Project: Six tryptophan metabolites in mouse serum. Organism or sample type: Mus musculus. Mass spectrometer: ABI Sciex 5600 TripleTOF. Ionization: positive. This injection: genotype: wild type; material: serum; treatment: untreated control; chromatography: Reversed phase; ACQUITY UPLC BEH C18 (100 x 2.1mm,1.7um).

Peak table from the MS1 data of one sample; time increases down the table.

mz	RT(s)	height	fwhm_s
365.222	29	6.5e1	19
139.111	31	7.0e1	24
302.168	36	1.6e2	33
341.093	36	1.5e2	19
217.860	36	1.5e2	12
526.366	36	1.2e2	17
245.893	36	1.1e2	14
470.332	36	1.1e2	21
141.937	36	8.7e1	21
392.818	36	7.9e1	12
174.954	36	7.6e1	26
259.857	36	7.4e1	17
505.336	38	6.0e2	10
217.105	38	3.3e2	10
347.243	38	2.9e2	14
410.281	38	1.9e2	24
397.191	38	1.9e2	14
336.131	38	1.9e2	29
294.198	38	1.8e2	31
213.073	38	1.7e2	45
239.088	38	1.7e2	45
207.099	38	1.3e2	19
139.987	38	1.1e2	19
177.089	38	9.5e1	17
185.115	38	8.1e1	33
270.888	38	7.8e1	38
460.259	38	7.6e1	19
119.086	41	7.2e1	14
219.898	43	1.4e2	19
584.407	43	1.2e2	40
123.043	43	8.0e1	29
91.054	43	5.6e1	21
365.255	45	1.0e2	40
371.315	48	2.1e2	12
553.358	48	2.1e2	21
396.266	48	1.4e2	24
276.895	50	3.0e2	7
484.352	50	2.3e2	12
405.288	50	1.7e2	7
358.195	50	1.6e2	19
155.068	50	1.5e2	45
158.155	50	1.4e2	36
273.892	50	1.3e2	10
179.105	50	9.0e1	21
165.088	50	7.4e1	19
112.007	52	9.7e2	7
67.021	52	3.9e2	10
145.034	52	3.5e2	7
66.019	52	3.5e2	10
128.020	52	3.0e2	12
82.013	52	1.9e2	10
214.912	52	1.5e2	24
223.988	52	1.4e2	14
169.985	64	1.7e3	10
409.279	71	5.8e2	48
219.096	74	8.2e2	14
62.990	76	1.6e3	10
78.777	76	1.1e3	14
431.264	79	1.0e3	17
405.026	79	6.6e2	12
329.194	81	1.4e3	17
315.177	81	1.4e3	48
391.283	81	1.2e3	17
152.055	81	6.9e2	10
142.939	83	7.3e2	12
427.008	83	5.3e2	21
389.250	86	1.2e3	21
426.010	86	1.0e3	19
135.002	86	9.0e2	24
407.013	86	7.1e2	19
174.992	86	5.7e2	26
459.257	86	5.7e2	10
390.917	86	5.6e2	10
294.003	86	4.5e2	14
198.097	86	4.5e2	10
98.984	88	1.2e3	38
270.966	88	6.3e2	21
251.186	88	4.6e2	26
131.929	88	4.6e2	14
127.038	88	3.4e2	17
301.162	90	9.0e2	36
325.018	90	7.4e2	19
334.964	90	6.3e2	26
337.981	90	5.7e2	14
203.482	90	5.0e2	12
297.031	90	4.5e2	19
337.225	90	4.1e2	26
327.176	90	4.0e2	17
415.912	90	3.6e2	12
425.310	93	5.2e2	38
344.981	93	4.9e2	19
353.931	93	4.5e2	17
206.997	93	4.0e2	17
185.030	93	3.8e2	17
302.007	93	3.5e2	17
280.995	93	3.4e2	19
128.986	93	3.1e2	19
177.992	95	8.2e2	21
291.988	95	7.8e2	24
293.070	95	5.9e2	14
367.269	95	5.1e2	38
568.946	95	4.6e2	17
476.899	95	3.9e2	14
265.025	95	3.3e2	17
564.920	95	3.1e2	14
413.266	95	2.8e2	17
96.960	95	2.4e2	26
331.953	98	1.5e3	19
301.007	98	1.0e3	19
287.984	98	5.9e2	19
231.986	98	5.3e2	21
139.002	98	4.3e2	29
136.023	98	3.3e2	12
180.934	98	2.8e2	10
316.987	100	1.4e3	19
234.989	100	1.4e3	24
309.049	100	1.0e3	24
285.279	100	6.5e2	26
201.007	100	5.5e2	12
110.975	100	4.7e2	19
188.984	100	4.7e2	17
333.982	100	3.5e2	17
140.987	100	3.3e2	24
454.914	100	2.6e2	14
59.049	100	1.9e2	14
190.963	102	6.4e2	19
159.013	102	4.0e2	17
357.187	102	3.3e2	29
262.890	102	2.5e2	21
227.089	102	2.4e2	17
144.958	102	2.4e2	17
352.009	105	1.3e3	12
215.126	105	7.8e2	40
257.248	105	6.8e2	38
329.193	105	6.3e2	33
351.239	105	4.5e2	26
201.955	105	4.4e2	31
313.161	105	3.7e2	31
217.987	105	3.2e2	14
110.009	105	2.9e2	17
517.299	105	2.8e2	21
211.094	105	2.5e2	21
329.159	105	2.2e2	17
380.004	107	1.2e3	10
280.139	107	1.1e3	14
262.985	107	7.1e2	10
291.953	107	5.1e2	33
335.126	107	4.2e2	26
143.954	107	3.3e2	24
293.193	107	3.1e2	12
231.035	107	2.8e2	10
145.965	107	2.3e2	10
262.129	109	7.3e2	10
404.176	109	6.2e2	7
330.070	109	3.0e2	14
326.057	112	1.7e3	10
245.076	112	1.4e3	7
306.116	112	1.4e3	14
733.104	112	1.3e3	10
749.074	112	1.3e3	10
657.122	112	1.0e3	14
233.112	112	9.2e2	14
213.979	114	1.6e3	7
162.997	114	1.5e3	10
373.221	114	1.3e3	12
353.016	114	1.1e3	24
666.077	114	1.1e3	17
363.973	114	9.7e2	7
73.028	114	8.7e2	7
337.045	114	8.4e2	10
285.130	114	7.3e2	40
489.304	114	7.0e2	57
199.094	114	4.3e2	40
172.953	114	4.0e2	12
55.017	114	3.8e2	10
272.970	114	2.9e2	10
152.056	117	1.6e3	7
428.082	119	9.7e2	12
349.996	119	6.6e2	14
154.047	119	5.9e2	17
820.869	119	4.2e2	31
395.262	119	3.6e2	26
329.040	121	1.2e3	12
69.070	121	1.1e3	10
87.044	121	7.4e2	7
386.111	124	1.0e3	10
271.093	124	1.0e3	10
483.351	124	9.4e2	14
569.394	124	5.8e2	17
641.155	124	5.0e2	14
221.091	126	1.1e3	14
203.971	126	8.2e2	12
361.138	128	8.6e2	17
293.197	128	6.1e2	19
53.014	128	5.5e2	50
372.103	128	5.3e2	48
192.087	128	5.2e2	10
133.927	128	2.6e2	238
277.151	131	1.5e3	14
316.136	131	1.1e3	10
